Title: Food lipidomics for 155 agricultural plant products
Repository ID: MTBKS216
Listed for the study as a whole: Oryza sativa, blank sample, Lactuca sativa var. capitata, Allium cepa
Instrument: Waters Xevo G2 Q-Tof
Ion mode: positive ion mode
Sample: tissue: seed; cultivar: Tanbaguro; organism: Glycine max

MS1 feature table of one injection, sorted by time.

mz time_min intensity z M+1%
170.1308 0.52 1.7e3 - -
237.1723 0.52 9.5e2 - -
223.0928 0.52 8.5e2 - -
241.1440 0.52 8.3e2 - -
195.1188 0.52 5.4e2 - -
213.1512 0.53 9.1e2 - -
211.0926 0.53 7.9e2 - -
137.1005 0.53 5.7e2 - -
129.0951 0.53 7.9e2 - -
241.1536 0.53 7.2e2 - -
245.1407 0.53 6.9e2 - -
195.1019 0.53 6.5e2 - -
197.1506 0.53 5.9e2 - -
1069.5533 0.53 1.3e3 - -
244.1560 0.53 9.8e2 - -
295.1909 0.53 6.6e2 - -
255.1276 0.53 6.1e2 - -
195.1403 0.54 1.1e3 - -
249.2123 0.54 8.8e2 - -
257.1409 0.54 6.9e2 - -
155.0747 0.54 6.7e2 - -
182.1909 0.54 5.5e2 - -
211.0984 0.54 1.0e3 - -
129.1020 0.54 8.5e2 - -
258.1156 0.54 6.3e2 - -
235.1683 0.55 5.6e2 - -
193.1451 0.55 5.5e2 - -
205.0878 0.55 1.1e3 - -
171.1025 0.55 7.0e2 - -
171.1505 0.56 1.0e3 - -
283.1532 0.56 5.5e2 - -
157.0887 0.56 1.2e3 - -
274.1660 0.56 7.8e2 - -
313.2423 0.56 6.4e2 - -
237.1496 0.56 6.1e2 - -
249.2091 0.56 1.2e3 - -
253.1420 0.56 1.0e3 - -
204.1295 0.56 7.8e2 - -
243.1252 0.56 7.7e2 - -
151.0996 0.56 6.7e2 - -
228.1353 0.56 5.5e2 - -
229.1435 0.57 1.5e3 - -
391.2836 0.57 7.7e2 - -
155.0703 0.57 5.8e2 - -
271.1879 0.58 1.0e3 - -
239.1266 0.58 7.9e2 - -
283.1187 0.58 6.8e2 - -
187.0954 0.58 5.8e2 - -
139.1153 0.58 5.4e2 - -
255.1969 0.58 1.2e3 - -
213.1170 0.58 8.8e2 - -
269.1754 0.58 6.3e2 - -
199.0993 0.58 6.2e2 - -
225.1522 0.58 5.9e2 - -
237.1833 0.58 5.8e2 - -
277.1800 0.58 5.6e2 - -
228.1912 0.59 1.4e3 - -
276.1384 0.59 5.6e2 - -
213.1474 0.59 9.5e2 - -
204.1421 0.59 6.8e2 - -
127.0773 0.59 6.4e2 - -
205.0850 0.59 9.5e2 - -
173.1221 0.59 6.9e2 - -
1039.5447 0.59 6.6e2 - -
229.1075 0.59 6.3e2 - -
234.1351 0.59 5.8e2 - -
1071.5638 0.59 5.6e2 - -
255.1627 0.60 1.4e3 - -
167.1106 0.60 9.8e2 - -
187.1001 0.60 6.3e2 - -
245.1427 0.60 7.0e2 - -
185.1193 0.61 9.1e2 - -
195.1318 0.61 6.3e2 - -
197.1507 0.61 6.1e2 - -
327.0029 0.61 5.6e2 - -
265.1892 0.61 1.2e3 - -
244.1591 0.61 1.1e3 - -
188.9596 0.61 1.1e3 - -
137.0977 0.61 1.0e3 - -
195.1039 0.61 6.2e2 - -
235.1688 0.61 6.2e2 - -
249.2073 0.62 1.0e3 - -
129.1047 0.62 7.7e2 - -
239.1321 0.62 7.6e2 - -
193.1212 0.62 5.8e2 - -
179.1056 0.63 1.0e3 - -
141.0927 0.63 8.8e2 - -
171.1441 0.63 7.2e2 - -
272.1502 0.63 6.5e2 - -
285.1699 0.63 6.5e2 - -
181.1231 0.63 5.5e2 - -
225.1932 0.63 5.5e2 - -
288.1806 0.64 1.3e3 - -
185.1159 0.64 9.3e2 - -
262.1558 0.64 9.2e2 - -
257.1404 0.64 6.2e2 - -
169.1246 0.64 6.2e2 - -
139.0506 0.64 1.1e3 - -
246.1696 0.64 9.1e2 - -
153.0932 0.64 9.1e2 - -
213.1542 0.65 9.1e2 - -
277.1771 0.65 6.0e2 - -
230.1450 0.65 5.4e2 - -
213.1496 0.65 1.3e3 - -
115.0756 0.65 9.3e2 - -
269.1411 0.65 7.3e2 - -
113.0625 0.65 5.7e2 - -
243.1270 0.66 9.0e2 - -
151.0975 0.66 6.2e2 - -
187.1293 0.66 5.5e2 - -
193.1151 0.66 9.7e2 - -
195.1273 0.66 9.6e2 - -
241.1466 0.66 5.8e2 - -
229.1452 0.67 1.1e3 - -
262.1629 0.67 1.1e3 1 29
209.1169 0.67 1.0e3 - -
193.1273 0.67 8.8e2 - -
199.0975 0.67 7.6e2 - -
237.1492 0.67 6.9e2 - -
165.0906 0.67 6.3e2 - -
111.0849 0.67 6.1e2 - -
304.1692 0.67 5.8e2 - -
215.1292 0.67 5.8e2 - -
255.1965 0.67 5.7e2 - -
213.1158 0.68 8.8e2 - -
195.1360 0.68 8.6e2 - -
139.0540 0.68 8.0e2 - -
153.0978 0.68 7.6e2 - -
155.1086 0.68 1.5e3 - -
253.1448 0.68 1.2e3 - -
318.1937 0.68 8.9e2 - -
245.1323 0.68 6.1e2 - -
201.1170 0.69 9.6e2 - -
228.2020 0.69 9.5e2 - -
271.1574 0.69 8.5e2 - -
280.1696 0.69 6.5e2 - -
290.1616 0.69 5.9e2 - -
274.1732 0.69 5.9e2 - -
228.1338 0.69 5.6e2 - -
146.9819 0.69 1.8e3 - -
253.1829 0.69 7.3e2 - -
251.1883 0.69 6.7e2 - -
269.1793 0.69 6.2e2 - -
188.9602 0.70 9.8e2 - -
223.1730 0.70 9.4e2 - -
223.1320 0.70 9.2e2 - -
269.1374 0.70 8.7e2 - -
271.1893 0.70 8.5e2 - -
199.1004 0.70 6.6e2 - -
295.1964 0.70 8.0e2 - -
127.0746 0.70 5.6e2 - -
251.1620 0.71 8.7e2 - -
269.1746 0.71 5.7e2 - -
229.1430 0.71 1.0e3 - -
149.9303 0.71 1.0e3 - -
288.1790 0.71 8.7e2 - -
187.0985 0.71 7.9e2 - -
288.2897 0.71 7.0e2 - -
157.0877 0.71 1.4e3 - -
228.1956 0.71 1.3e3 - -
190.9590 0.71 1.2e3 - -
171.1502 0.71 1.1e3 - -
246.1732 0.71 8.8e2 - -
243.1246 0.71 6.5e2 - -
269.2491 0.72 8.9e2 - -
302.1921 0.72 6.2e2 - -
239.1969 0.72 6.1e2 - -
171.1015 0.73 9.5e2 - -
335.2175 0.74 1.0e3 - -
225.1466 0.74 6.3e2 - -
239.1278 0.74 1.2e3 - -
134.1208 0.74 8.7e2 - -
185.0833 0.74 7.6e2 - -
229.1069 0.74 5.9e2 - -
170.0913 0.74 5.8e2 - -
255.1598 0.74 1.6e3 - -
185.1190 0.74 1.1e3 - -
171.1536 0.74 8.0e2 - -
285.1686 0.74 7.4e2 - -
239.1679 0.74 6.8e2 - -
119.0912 0.75 6.3e2 - -
188.9599 0.75 1.3e3 - -
267.1570 0.75 7.8e2 - -
283.1575 0.75 7.6e2 - -
181.1201 0.75 6.9e2 - -
313.2379 0.76 1.9e3 - -
129.1023 0.76 1.3e3 - -
193.1259 0.76 7.4e2 - -
197.1552 0.76 7.3e2 - -
179.1056 0.76 7.1e2 - -
211.0960 0.76 9.5e2 - -
195.1005 0.76 6.6e2 - -
235.1649 0.76 6.1e2 - -
335.2204 0.77 1.4e3 - -
197.1195 0.77 1.2e3 - -
391.2874 0.77 7.0e2 - -
304.1817 0.77 6.2e2 - -
209.1135 0.77 1.2e3 - -
127.1085 0.77 8.3e2 - -
237.1476 0.77 7.7e2 - -
